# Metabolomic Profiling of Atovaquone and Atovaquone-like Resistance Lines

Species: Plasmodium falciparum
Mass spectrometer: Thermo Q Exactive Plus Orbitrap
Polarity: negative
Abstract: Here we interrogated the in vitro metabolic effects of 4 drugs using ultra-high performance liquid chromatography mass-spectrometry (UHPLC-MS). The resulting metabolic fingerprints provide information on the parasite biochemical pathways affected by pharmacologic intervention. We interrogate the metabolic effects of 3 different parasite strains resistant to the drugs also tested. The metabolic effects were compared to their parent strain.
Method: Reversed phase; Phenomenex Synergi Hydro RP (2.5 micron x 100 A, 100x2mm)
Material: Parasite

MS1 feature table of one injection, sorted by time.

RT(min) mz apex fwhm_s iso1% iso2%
20.47 361.263 2.0e5 6 18 33
20.47 279.164 1.6e5 5 13 -
20.47 418.293 1.3e5 7 - -
20.47 348.255 5.7e4 9 - -
20.47 674.951 5.2e4 5 - -
20.48 412.271 1.3e5 7 21 -
20.48 487.248 1.2e5 7 27 -
20.48 443.349 9.3e4 11 26 -
20.48 382.297 8.5e4 9 20 -
20.52 441.334 3.3e5 8 29 -
20.52 414.287 7.8e4 8 - -
20.52 331.241 7.3e4 8 - -
20.53 471.381 3.2e5 8 27 -
20.53 339.302 1.1e5 10 22 -
20.53 379.297 8.3e4 12 - -
20.53 378.338 7.1e4 8 - -
20.53 485.360 7.0e4 33 - -
20.53 375.248 6.7e4 8 - -
20.53 447.336 6.6e4 8 - -
20.53 543.959 5.3e4 6 - -
20.54 361.271 1.0e5 11 - -
20.55 353.201 2.2e5 5 18 -
20.55 473.396 1.9e5 18 - -
20.58 451.355 2.2e5 8 27 -
20.58 467.349 1.9e5 24 27 -
20.58 466.365 1.2e5 7 29 -
20.58 474.400 5.5e4 18 - -
20.59 293.187 2.8e5 5 16 -
20.59 411.324 1.5e5 11 24 -
20.59 581.254 6.8e4 6 30 -
20.59 425.139 4.7e4 5 - -
20.60 470.360 6.5e4 15 29 -
20.60 485.279 6.0e4 6 - -
20.61 258.208 3.1e5 6 14 -
20.61 399.360 3.1e5 12 27 -
20.61 364.233 9.5e4 6 - -
20.61 407.269 9.0e4 7 - -
20.61 729.601 5.8e4 7 41 -
20.61 363.236 5.0e4 6 - -
20.62 432.313 1.1e5 7 - -
20.62 743.592 1.0e5 5 33 -
20.62 598.444 8.0e4 8 34 -
20.62 475.325 4.6e4 6 - -
20.63 453.296 1.1e5 10 26 -
20.63 519.399 8.2e4 10 30 -
20.64 481.401 2.4e5 8 32 -
20.64 359.256 2.2e5 7 17 -
20.64 334.239 2.1e5 7 23 -
20.64 397.227 1.2e5 6 - -
20.64 392.245 4.8e4 7 - -
20.65 475.262 1.2e5 6 34 -
20.66 422.384 7.6e4 15 - -
20.66 439.355 5.3e4 13 - -
20.66 255.197 5.2e4 6 - -
20.67 510.428 9.9e4 13 34 -
20.67 376.322 9.2e4 7 - -
20.67 421.227 6.9e4 6 - -
20.67 353.318 6.3e4 9 - -
20.67 456.345 5.5e4 10 - -
20.68 390.248 2.4e5 7 15 -
20.68 407.329 1.3e5 19 25 -
20.68 389.252 1.2e5 6 - -
20.68 536.407 6.0e4 31 33 -
20.68 346.241 5.7e4 5 - -
20.69 367.297 1.2e5 7 20 -
20.69 554.527 8.9e4 9 35 -
20.70 411.360 6.2e4 29 25 -
20.70 441.253 6.1e4 5 - -
20.71 263.213 5.9e4 7 - -
20.72 421.380 2.8e5 16 - -
20.72 296.223 2.3e5 7 18 -
20.72 342.265 1.4e5 8 21 -
20.72 324.255 1.3e5 7 21 -
20.72 445.329 9.5e4 12 20 -
20.72 336.219 5.3e4 7 - -
20.73 405.290 1.0e5 11 22 27
20.74 380.281 6.4e4 10 - -
20.74 496.413 5.0e4 10 - -
20.75 317.251 1.5e5 11 16 -
20.75 337.237 8.9e4 10 - -
20.75 323.190 7.8e4 5 - -
20.75 361.258 5.5e4 10 - -
20.75 499.412 5.0e4 30 - -
20.75 531.400 4.9e4 7 - -
20.75 724.948 4.8e4 6 - -
20.77 653.559 5.5e4 5 - -
20.77 555.311 4.7e4 6 - -
20.78 483.381 1.8e5 8 26 -
20.78 641.548 7.3e4 6 41 -
20.78 550.459 6.3e4 8 35 -
20.79 442.366 8.3e4 7 28 -
20.79 589.468 8.3e4 4 34 -
20.79 403.280 7.7e4 5 - -
20.80 344.260 2.3e5 6 - -
20.80 343.261 1.9e5 8 - -
20.80 568.506 1.8e5 22 35 -
20.80 510.392 1.1e5 7 31 -
20.80 379.228 9.7e4 7 - -
20.80 349.249 8.4e4 6 - -
20.80 387.272 8.1e4 5 - -
